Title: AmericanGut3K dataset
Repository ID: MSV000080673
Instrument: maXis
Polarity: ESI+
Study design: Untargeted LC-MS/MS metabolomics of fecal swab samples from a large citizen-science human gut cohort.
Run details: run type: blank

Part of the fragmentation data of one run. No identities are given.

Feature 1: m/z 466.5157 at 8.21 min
* 167.1477   309
* 283.1808   999
* 287.1560   599
* 299.0226   490
* 356.0627   345
* 407.2608   490
* 421.6939   454
* 448.3069   545
* 461.8265   400
* 462.0142   436

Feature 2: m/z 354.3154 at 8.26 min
* 95.0170   155
* 117.0729   141
* 147.0864   124
* 149.0990   147
* 313.2911   279
* 314.2993   153
* 331.3004   999
* 332.3042   215
* 349.3293   124
* 354.3192   407

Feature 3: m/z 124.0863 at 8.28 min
* 79.0518   47
* 124.0868   999

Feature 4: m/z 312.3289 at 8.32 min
* 130.1214   65
* 185.1014   78
* 203.0981   93
* 230.1537   78
* 239.1391   59
* 268.2949   63
* 270.2852   80
* 271.2595   55
* 310.3497   97
* 312.3252   999

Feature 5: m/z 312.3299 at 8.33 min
* 88.0750   57
* 155.0865   49
* 240.0933   65
* 261.1511   76
* 268.3141   71
* 271.2810   54
* 293.2836   57
* 294.2285   71
* 310.2765   87
* 312.3285   999

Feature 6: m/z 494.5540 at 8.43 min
* 101.0928   891
* 124.0817   702
* 156.0201   675
* 209.0308   918
* 267.1726   999
* 268.1811   675
* 398.2143   648
* 463.3975   675
* 465.3863   944
* 492.8475   729

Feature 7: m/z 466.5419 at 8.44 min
* 80.9461   926
* 157.1225   609
* 177.1086   633
* 225.0387   877
* 242.2793   804
* 272.2716   780
* 283.0341   999
* 283.1667   633
* 289.1402   780
* 385.1849   609

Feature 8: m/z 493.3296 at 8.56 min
* 98.9838   999
* 131.1074   361
* 134.0907   402
* 153.1021   513
* 167.1392   500
* 184.8929   333
* 235.2625   527
* 239.1500   458
* 251.0429   319
* 267.1660   347

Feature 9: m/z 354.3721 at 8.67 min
* 102.0926   86
* 133.0982   61
* 135.1235   98
* 198.2046   98
* 274.1086   78
* 276.2773   68
* 284.2957   154
* 331.9166   66
* 338.3355   83
* 354.3696   999

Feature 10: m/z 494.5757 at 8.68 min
* 87.0431   624
* 100.0837   624
* 101.0702   770
* 115.0742   583
* 157.1215   999
* 267.1751   583
* 311.1598   603
* 491.4590   687
* 492.4533   603
* 492.5079   645

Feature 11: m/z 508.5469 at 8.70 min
* 103.0443   148
* 117.0883   76
* 166.1263   103
* 256.2622   91
* 268.8477   94
* 274.2283   76
* 356.2114   88
* 465.3848   76
* 505.4510   100
* 508.5484   999

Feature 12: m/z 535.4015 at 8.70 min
* 81.0297   404
* 87.0430   874
* 117.0902   824
* 175.1334   295
* 186.1238   699
* 215.1468   355
* 273.6981   284
* 282.2814   999
* 299.3064   628
* 371.1007   333

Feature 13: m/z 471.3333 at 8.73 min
* 97.1028   92
* 171.0142   95
* 185.9689   109
* 264.8279   85
* 277.7940   109
* 363.1695   92
* 423.3479   89
* 433.2914   92
* 469.3684   147
* 471.3329   999

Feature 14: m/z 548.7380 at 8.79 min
* 79.0663   99
* 101.0981   99
* 108.0832   167
* 117.0908   730
* 146.1115   420
* 162.9122   117
* 175.1329   999
* 176.1388   146
* 204.1545   211
* 233.1775   425

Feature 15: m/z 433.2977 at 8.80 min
* 98.9843   999
* 116.9934   115
* 197.0119   40
* 213.0080   56
* 229.0004   70
* 267.1740   52
* 433.3009   112

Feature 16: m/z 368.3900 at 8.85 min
* 117.0892   57
* 168.0684   60
* 183.1903   45
* 184.0729   37
* 200.2007   79
* 211.2022   45
* 217.1877   54
* 255.1793   47
* 350.3186   45
* 368.3876   999

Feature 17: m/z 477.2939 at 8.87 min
* 85.1014   112
* 98.9830   828
* 222.1052   112
* 253.0423   240
* 267.1745   194
* 309.1096   411
* 365.1727   999
* 421.2272   457
* 422.2297   125
* 435.3517   177

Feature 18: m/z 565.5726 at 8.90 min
* 117.0881   193
* 157.1240   180
* 215.1475   177
* 282.2802   666
* 283.2799   299
* 310.3104   991
* 311.3238   166
* 327.3383   291
* 562.3918   164
* 565.5642   999

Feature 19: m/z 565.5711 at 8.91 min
* 186.1190   173
* 281.2960   155
* 282.2785   463
* 283.2796   205
* 284.2926   155
* 309.3246   133
* 310.3091   769
* 311.3071   308
* 313.2285   135
* 565.5640   999

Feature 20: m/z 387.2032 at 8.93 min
* 97.0620   94
* 97.1003   104
* 208.0381   75
* 266.9449   94
* 338.3451   140
* 341.1917   124
* 385.2500   94
* 385.2970   85
* 385.3655   101
* 387.2016   999

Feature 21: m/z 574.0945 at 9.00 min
* 81.0301   247
* 108.0851   161
* 117.0905   999
* 175.1330   715
* 186.1239   484
* 215.1501   382
* 233.1713   427
* 244.1656   177
* 349.2655   177
* 371.2380   187

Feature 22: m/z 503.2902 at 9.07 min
* 117.0943   116
* 211.1461   103
* 242.2766   86
* 246.8352   86
* 286.8130   70
* 335.8142   73
* 403.2365   86
* 500.3428   106
* 501.3288   199
* 503.2842   999

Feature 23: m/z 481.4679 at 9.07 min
* 87.0445   296
* 203.1349   140
* 226.2141   330
* 243.2347   134
* 254.2453   128
* 269.3104   128
* 281.3011   159
* 282.2794   538
* 299.3047   162
* 481.4710   999

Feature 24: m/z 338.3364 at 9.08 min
* 83.0859   182
* 86.0553   111
* 95.0833   94
* 97.1031   104
* 125.1377   111
* 142.1247   107
* 149.1317   98
* 212.1882   120
* 321.3245   150
* 338.3405   999

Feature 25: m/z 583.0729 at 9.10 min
* 117.0893   700
* 129.0549   333
* 175.1337   999
* 186.1221   521
* 233.1761   299
* 273.1934   580
* 324.3057   452
* 384.7570   333
* 580.5483   384
* 581.3632   350

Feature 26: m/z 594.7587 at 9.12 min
* 87.0421   461
* 99.0801   202
* 117.0961   276
* 175.1356   494
* 204.1574   279
* 233.1743   222
* 244.1694   219
* 309.3346   195
* 310.3085   999
* 311.3125   293

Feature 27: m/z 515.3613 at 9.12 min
* 98.9849   999
* 153.0662   333
* 212.1106   366
* 296.8331   511
* 302.9970   366
* 306.2531   378
* 347.2736   422
* 411.2681   311
* 512.3734   478
* 513.5044   333

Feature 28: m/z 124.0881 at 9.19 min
* 83.0606   33
* 107.0602   19
* 124.0867   999

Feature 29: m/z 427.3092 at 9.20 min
* 111.1188   711
* 117.0900   733
* 151.0712   622
* 168.0011   688
* 177.0897   977
* 278.9777   777
* 323.1394   711
* 341.2403   733
* 408.3681   622
* 425.5053   999

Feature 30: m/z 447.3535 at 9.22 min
* 117.0910   91
* 149.0211   191
* 313.1708   76
* 340.8517   76
* 399.2395   132
* 403.3317   80
* 433.1023   95
* 445.2382   999
* 445.3415   113
* 445.3803   85
